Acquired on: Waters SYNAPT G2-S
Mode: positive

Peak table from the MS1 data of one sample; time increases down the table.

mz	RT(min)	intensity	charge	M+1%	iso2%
222.960	5.46	2.5e2	-	-	-
290.858	5.46	1.8e2	-	-	-
267.056	5.54	6.9e2	-	-	-
231.064	5.54	4.7e2	-	-	-
309.076	5.54	2.2e2	-	-	-
115.055	5.60	1.2e3	-	-	-
245.080	5.68	1.5e3	-	-	-
101.940	5.68	3.8e2	-	-	-
194.927	5.68	3.5e2	-	-	-
345.188	5.74	1.4e3	-	-	-
287.100	5.74	7.7e2	-	-	-
207.106	5.74	6.1e2	-	-	-
103.956	5.74	3.5e2	-	-	-
425.141	5.79	2.0e3	-	-	-
486.232	5.87	1.7e3	-	-	-
203.143	5.87	1.6e3	-	-	-
221.117	5.87	1.5e3	-	-	-
209.116	5.87	1.0e3	-	-	-
289.104	5.87	9.9e2	-	-	-
217.105	5.87	6.5e2	-	-	-
461.142	5.87	5.9e2	-	-	-
415.155	5.87	5.4e2	-	-	-
183.116	5.93	2.0e3	-	-	-
473.200	5.93	1.5e3	-	-	-
361.149	5.93	4.1e2	-	-	-
467.188	6.01	2.0e3	-	-	-
217.123	6.01	1.9e3	-	-	-
259.096	6.01	1.0e3	-	-	-
261.112	6.01	8.8e2	-	-	-
488.247	6.01	7.9e2	-	-	-
185.116	6.01	7.2e2	-	-	-
195.089	6.01	5.2e2	-	-	-
245.117	6.07	1.6e3	-	-	-
301.107	6.07	8.1e2	-	-	-
298.201	6.15	2.0e3	-	-	-
433.145	6.15	1.5e3	-	-	-
203.070	6.15	1.3e3	-	-	-
305.185	6.15	9.2e2	-	-	-
159.081	6.15	8.1e2	-	-	-
339.177	6.15	5.0e2	-	-	-
187.126	6.15	3.9e2	-	-	-
263.127	6.21	1.9e3	-	-	-
115.055	6.21	1.8e3	-	-	-
471.220	6.21	1.8e3	-	-	-
261.148	6.21	1.8e3	-	-	-
301.141	6.21	1.7e3	-	-	-
171.080	6.21	1.7e3	-	-	-
297.166	6.21	1.6e3	-	-	-
221.154	6.21	1.3e3	-	-	-
311.145	6.21	1.0e3	-	-	-
121.065	6.21	8.7e2	-	-	-
187.112	6.21	7.5e2	-	-	-
207.137	6.21	6.2e2	-	-	-
173.133	6.27	1.4e3	-	-	-
429.172	6.27	1.4e3	-	-	-
581.233	6.27	1.3e3	-	-	-
229.123	6.27	1.3e3	-	-	-
189.127	6.27	8.8e2	-	-	-
236.168	6.27	8.4e2	-	-	-
243.137	6.27	7.9e2	-	-	-
493.168	6.35	1.8e3	-	-	-
167.085	6.35	1.6e3	-	-	-
219.102	6.35	8.5e2	-	-	-
155.086	6.41	1.9e3	-	-	-
157.101	6.41	1.8e3	-	-	-
185.133	6.41	1.6e3	-	-	-
165.070	6.41	1.2e3	-	-	-
169.102	6.41	1.1e3	-	-	-
107.049	6.41	8.5e2	-	-	-
141.070	6.49	1.7e3	-	-	-
119.086	6.49	1.7e3	-	-	-
283.151	6.49	1.5e3	-	-	-
161.060	6.49	9.4e2	-	-	-
175.148	6.49	9.1e2	-	-	-
290.176	6.49	8.8e2	-	-	-
123.081	6.49	8.0e2	-	-	-
275.200	6.49	7.9e2	-	-	-
229.158	6.55	2.0e3	-	-	-
205.122	6.55	1.9e3	-	-	-
293.136	6.55	1.8e3	-	-	-
152.062	6.55	1.7e3	-	-	-
481.203	6.55	1.7e3	-	-	-
231.100	6.55	1.5e3	-	-	-
135.081	6.55	1.5e3	-	-	-
375.177	6.55	1.3e3	-	-	-
163.112	6.55	1.3e3	-	-	-
454.210	6.55	1.2e3	-	-	-
173.097	6.55	1.1e3	-	-	-
299.125	6.55	1.0e3	-	-	-
323.183	6.55	7.4e2	-	-	-
351.180	6.55	7.2e2	-	-	-
301.157	6.55	5.0e2	-	-	-
247.169	6.63	1.5e3	-	-	-
172.977	6.63	1.3e3	-	-	-
319.152	6.63	1.1e3	-	-	-
465.172	6.69	1.9e3	-	-	-
217.032	6.69	1.9e3	-	-	-
245.153	6.69	1.8e3	-	-	-
595.348	6.69	1.6e3	-	-	-
263.163	6.69	1.3e3	-	-	-
553.261	6.69	1.1e3	-	-	-
335.182	6.69	5.6e2	-	-	-
149.133	6.75	1.8e3	-	-	-
231.138	6.75	1.6e3	-	-	-
307.188	6.75	1.3e3	-	-	-
177.127	6.75	1.2e3	-	-	-
203.180	6.75	1.2e3	-	-	-
521.271	6.75	5.8e2	-	-	-
483.218	6.83	1.7e3	-	-	-
175.112	6.83	1.6e3	-	-	-
349.198	6.83	1.1e3	-	-	-
363.177	6.83	1.1e3	-	-	-
181.072	6.83	6.7e2	-	-	-
377.229	6.83	5.8e2	-	-	-
339.269	6.89	2.0e3	-	-	-
195.138	6.89	1.7e3	-	-	-
137.097	6.89	1.3e3	-	-	-
303.195	6.89	1.1e3	-	-	-
509.235	6.89	1.1e3	-	-	-
273.185	6.89	9.7e2	-	-	-
533.310	6.89	8.5e2	-	-	-
469.199	6.89	7.9e2	-	-	-
393.223	6.89	7.0e2	-	-	-
347.184	6.89	6.2e2	-	-	-
305.173	6.97	7.8e2	-	-	-
193.122	7.03	1.9e3	-	-	-
207.175	7.03	1.5e3	-	-	-
243.211	7.03	1.5e3	-	-	-
457.181	7.03	1.2e3	-	-	-
232.996	7.03	1.2e3	-	-	-
335.221	7.03	5.5e2	-	-	-
453.245	7.03	3.9e2	-	-	-
233.153	7.11	1.9e3	-	-	-
515.295	7.11	1.2e3	-	-	-
479.224	7.11	9.8e2	-	-	-
513.224	7.11	8.5e2	-	-	-
261.149	7.11	6.8e2	-	-	-
215.180	7.17	8.2e2	-	-	-
469.240	7.17	7.2e2	-	-	-
331.189	7.17	6.3e2	-	-	-
429.244	7.17	5.4e2	-	-	-
203.180	7.23	1.6e3	-	-	-
483.252	7.23	1.5e3	-	-	-
467.223	7.23	1.2e3	-	-	-
493.238	7.23	1.1e3	-	-	-
229.195	7.23	9.3e2	-	-	-
195.088	7.23	3.4e2	-	-	-
218.927	7.23	3.2e2	-	-	-
523.285	7.31	1.5e3	-	-	-
471.252	7.31	5.6e2	-	-	-
297.184	7.31	4.2e2	-	-	-
101.965	7.31	3.4e2	-	-	-
383.168	7.36	1.4e3	-	-	-
337.237	7.36	5.5e2	-	-	-
287.101	7.36	3.1e2	-	-	-
166.085	7.36	2.1e2	-	-	-
479.274	7.44	1.9e3	-	-	-
249.184	7.44	1.9e3	-	-	-
489.243	7.44	1.8e3	-	-	-
271.187	7.44	1.4e3	-	-	-
289.125	7.44	2.5e2	-	-	-
211.133	7.50	1.1e3	-	-	-
184.887	7.50	8.8e2	-	-	-
507.254	7.50	7.3e2	-	-	-
295.089	7.50	6.4e2	-	-	-
419.204	7.50	6.0e2	-	-	-
495.254	7.50	5.5e2	-	-	-
165.127	7.50	3.7e2	-	-	-
335.182	7.50	3.6e2	-	-	-
189.091	7.58	1.1e3	-	-	-
537.302	7.58	7.5e2	-	-	-
149.024	7.58	6.0e2	-	-	-
167.054	7.58	5.3e2	-	-	-
203.144	7.58	4.3e2	-	-	-
319.225	7.58	3.4e2	-	-	-
142.984	7.58	2.6e2	-	-	-
104.954	7.58	2.4e2	-	-	-
122.097	7.58	2.3e2	-	-	-
493.276	7.64	1.7e3	-	-	-
357.167	7.64	1.2e3	-	-	-
323.183	7.64	8.7e2	-	-	-
140.990	7.64	3.9e2	-	-	-
256.301	7.69	1.1e3	-	-	-
277.179	7.69	6.5e2	-	-	-
243.884	7.69	4.0e2	-	-	-
293.171	7.69	3.4e2	-	-	-
116.962	7.69	2.1e2	-	-	-
228.269	7.77	2.0e3	-	-	-
117.960	7.77	1.2e3	-	-	-
350.253	7.83	1.8e3	1	30	-
101.958	7.83	3.7e2	-	-	-
125.071	7.83	2.2e2	-	-	-
259.166	7.91	1.7e3	-	-	-
421.219	7.91	1.1e3	-	-	-
449.197	7.91	3.2e2	-	-	-
334.237	7.96	2.8e2	-	-	-
507.289	7.96	2.6e2	-	-	-
140.962	7.96	2.2e2	-	-	-
304.299	8.04	1.0e3	-	-	-
108.069	8.04	2.7e2	-	-	-
125.081	8.04	2.0e2	-	-	-
253.141	8.10	1.8e3	-	-	-
307.188	8.10	1.4e3	-	-	-
255.210	8.10	9.7e2	-	-	-
237.146	8.10	9.3e2	-	-	-
493.217	8.10	6.0e2	-	-	-
158.964	8.10	2.3e2	-	-	-
401.153	8.10	2.2e2	-	-	-
333.151	8.16	3.1e2	-	-	-
109.970	8.16	2.2e2	-	-	-
158.153	8.16	1.3e2	-	-	-
385.178	8.24	1.2e3	1	34	-
367.246	8.24	8.0e2	-	-	-
296.298	8.24	5.0e2	-	-	-
132.056	8.24	4.3e2	-	-	-
112.967	8.24	3.7e2	-	-	-
167.987	8.24	3.0e2	-	-	-
339.158	8.24	2.3e2	-	-	-
118.967	8.24	1.8e2	-	-	-
249.182	8.29	9.2e2	-	-	-
143.981	8.29	5.0e2	-	-	-
282.217	8.29	3.8e2	-	-	-
125.973	8.29	3.1e2	-	-	-
305.211	8.29	1.7e2	-	-	-
130.087	8.29	1.6e2	-	-	-
165.992	8.37	6.3e2	-	-	-
116.973	8.37	4.0e2	-	-	-
271.188	8.37	3.6e2	-	-	-
133.975	8.37	3.6e2	-	-	-
145.955	8.37	3.5e2	-	-	-
331.187	8.37	2.9e2	-	-	-
286.310	8.43	1.1e3	-	-	-
436.344	8.43	6.0e2	-	-	-
365.228	8.43	3.2e2	-	-	-
304.298	8.51	7.0e2	-	-	-
102.955	8.51	5.7e2	-	-	-
405.171	8.51	3.9e2	-	-	-
235.207	8.51	3.9e2	-	-	-
291.193	8.51	2.6e2	-	-	-
302.079	8.51	2.4e2	-	-	-
263.198	8.56	1.5e3	-	-	-
126.960	8.56	8.6e2	-	-	-
235.169	8.56	7.1e2	-	-	-
215.890	8.56	3.9e2	-	-	-
280.096	8.56	2.6e2	-	-	-
282.278	8.62	1.7e3	-	-	-
133.064	8.62	1.5e3	-	-	-
124.965	8.70	1.9e3	-	-	-
335.219	8.70	1.8e3	-	-	-
163.076	8.70	1.1e3	-	-	-
105.034	8.70	6.2e2	-	-	-
143.960	8.70	6.1e2	-	-	-
279.193	8.70	5.1e2	-	-	-
174.090	8.70	4.3e2	-	-	-
135.971	8.70	3.0e2	-	-	-
138.980	8.70	2.6e2	-	-	-
329.207	8.76	6.8e2	-	-	-
263.236	8.76	4.3e2	-	-	-
398.235	8.76	2.7e2	-	-	-
182.962	8.84	3.9e2	-	-	-
349.231	8.84	2.1e2	-	-	-
219.175	8.84	2.1e2	-	-	-
162.965	8.84	1.6e2	-	-	-
277.213	8.89	1.4e3	-	-	-
573.340	8.89	9.4e2	-	-	-
508.381	8.89	5.2e2	-	-	-
319.226	8.89	2.8e2	-	-	-
245.880	8.89	2.8e2	-	-	-
242.847	8.89	1.7e2	-	-	-
100.511	8.97	7.7e2	-	-	-
397.324	8.97	5.6e2	-	-	-
293.209	8.97	3.9e2	-	-	-
226.159	9.03	1.9e3	-	-	-
156.042	9.03	6.5e2	-	-	-
369.350	9.03	3.4e2	-	-	-
130.066	9.03	2.8e2	-	-	-
507.328	9.09	1.6e3	-	-	-
291.230	9.09	1.5e3	-	-	-
343.224	9.09	1.2e3	-	-	-
363.250	9.17	2.0e3	-	-	-
347.199	9.17	6.9e2	-	-	-
265.253	9.17	6.7e2	-	-	-
136.049	9.17	4.6e2	-	-	-
247.241	9.17	3.9e2	-	-	-
365.105	9.17	3.8e2	-	-	-
327.100	9.23	1.1e3	-	-	-
399.215	9.23	1.0e3	-	-	-
367.244	9.23	9.8e2	-	-	-
343.131	9.23	8.3e2	-	-	-
321.238	9.23	6.4e2	-	-	-
313.214	9.31	1.8e3	-	-	-
305.247	9.31	1.1e3	-	-	-
359.104	9.31	4.7e2	-	-	-
307.224	9.31	4.5e2	-	-	-
443.182	9.31	3.0e2	-	-	-
473.345	9.36	1.9e3	-	-	-
533.344	9.36	1.4e3	-	-	-
487.359	9.36	1.4e3	1	43	-
663.463	9.36	6.5e2	-	-	-
427.208	9.36	5.0e2	-	-	-
709.328	9.36	2.7e2	-	-	-
431.277	9.36	2.6e2	-	-	-
409.259	9.36	2.6e2	-	-	-
385.292	9.44	1.8e3	-	-	-
429.318	9.44	1.4e3	-	-	-
337.104	9.44	1.1e3	-	-	-
622.466	9.44	5.6e2	-	-	-
243.884	9.44	5.2e2	-	-	-
258.821	9.44	4.1e2	-	-	-
400.218	9.44	4.1e2	-	-	-
283.263	9.44	3.3e2	-	-	-
576.414	9.44	3.2e2	-	-	-
531.385	9.50	1.2e3	-	-	-
236.168	9.50	8.8e2	-	-	-
355.246	9.50	7.9e2	-	-	-
664.517	9.50	7.0e2	1	44	-
707.480	9.50	5.0e2	-	-	-
195.124	9.50	4.4e2	-	-	-
242.848	9.50	3.2e2	-	-	-
621.269	9.50	3.0e2	-	-	-
103.076	9.50	2.8e2	-	-	-
301.075	9.56	1.5e3	-	-	-
405.176	9.56	1.4e3	-	-	-
319.260	9.56	9.3e2	-	-	-
220.112	9.56	7.5e2	-	-	-
232.811	9.56	6.6e2	-	-	-
336.838	9.56	5.8e2	-	-	-
289.154	9.56	5.3e2	-	-	-
533.216	9.56	4.6e2	-	-	-
216.127	9.56	4.6e2	-	-	-
167.081	9.56	3.1e2	-	-	-
556.772	9.56	3.0e2	-	-	-
199.095	9.56	2.6e2	-	-	-
185.115	9.64	1.1e3	-	-	-
398.241	9.64	6.0e2	-	-	-
252.877	9.64	5.8e2	-	-	-
647.433	9.64	5.4e2	-	-	-
339.250	9.64	5.2e2	-	-	-
320.864	9.64	4.9e2	-	-	-
284.813	9.64	4.3e2	-	-	-
229.105	9.64	3.6e2	-	-	-
705.134	9.64	3.4e2	-	-	-
218.836	9.64	2.7e2	-	-	-
200.863	9.70	1.9e3	-	-	-
361.146	9.70	1.7e3	-	-	-
171.100	9.70	1.3e3	-	-	-
329.226	9.70	1.1e3	-	-	-
224.030	9.70	8.1e2	-	-	-
207.111	9.70	7.5e2	-	-	-
350.256	9.70	5.9e2	-	-	-
284.824	9.70	5.7e2	-	-	-
368.778	9.70	4.6e2	-	-	-
316.762	9.70	4.4e2	-	-	-
445.166	9.70	4.1e2	-	-	-
381.261	9.70	4.0e2	-	-	-
665.301	9.70	3.6e2	-	-	-
472.810	9.70	3.1e2	-	-	-
216.837	9.78	1.5e3	-	-	-
114.067	9.78	1.3e3	-	-	-
427.303	9.78	1.2e3	-	-	-
515.354	9.78	6.6e2	-	-	-
138.055	9.78	5.7e2	-	-	-
471.331	9.78	5.2e2	-	-	-
369.261	9.78	4.8e2	-	-	-
285.203	9.78	4.7e2	-	-	-
114.092	9.78	3.9e2	-	-	-
152.063	9.78	3.0e2	-	-	-
377.178	9.78	2.8e2	-	-	-
505.168	9.78	2.6e2	-	-	-
172.112	9.78	2.0e2	-	-	-
341.245	9.84	1.9e3	-	-	-
383.276	9.84	1.2e3	-	-	-
201.074	9.84	9.9e2	-	-	-
268.850	9.84	8.9e2	-	-	-
353.265	9.84	8.4e2	-	-	-
152.022	9.84	5.7e2	-	-	-
250.178	9.84	5.0e2	-	-	-
681.269	9.84	4.1e2	-	-	-
352.897	9.84	3.7e2	-	-	-
631.274	9.84	3.6e2	-	-	-
137.071	9.84	3.6e2	-	-	-
332.736	9.84	3.4e2	-	-	-
509.201	9.84	3.4e2	-	-	-
637.244	9.84	3.2e2	-	-	-
141.067	9.84	3.2e2	-	-	-
155.155	9.84	2.9e2	-	-	-
150.977	9.84	2.7e2	-	-	-
184.889	9.92	1.9e3	-	-	-
405.171	9.92	1.2e3	-	-	-
187.126	9.92	1.1e3	-	-	-
229.069	9.92	6.2e2	-	-	-
449.198	9.92	5.9e2	-	-	-
300.788	9.92	5.0e2	-	-	-
533.220	9.92	4.0e2	-	-	-
577.245	9.92	3.9e2	-	-	-
194.130	9.92	3.9e2	-	-	-
587.246	9.92	2.8e2	-	-	-
317.049	9.92	2.6e2	-	-	-
120.081	9.92	2.4e2	-	-	-
329.195	9.92	2.4e2	-	-	-
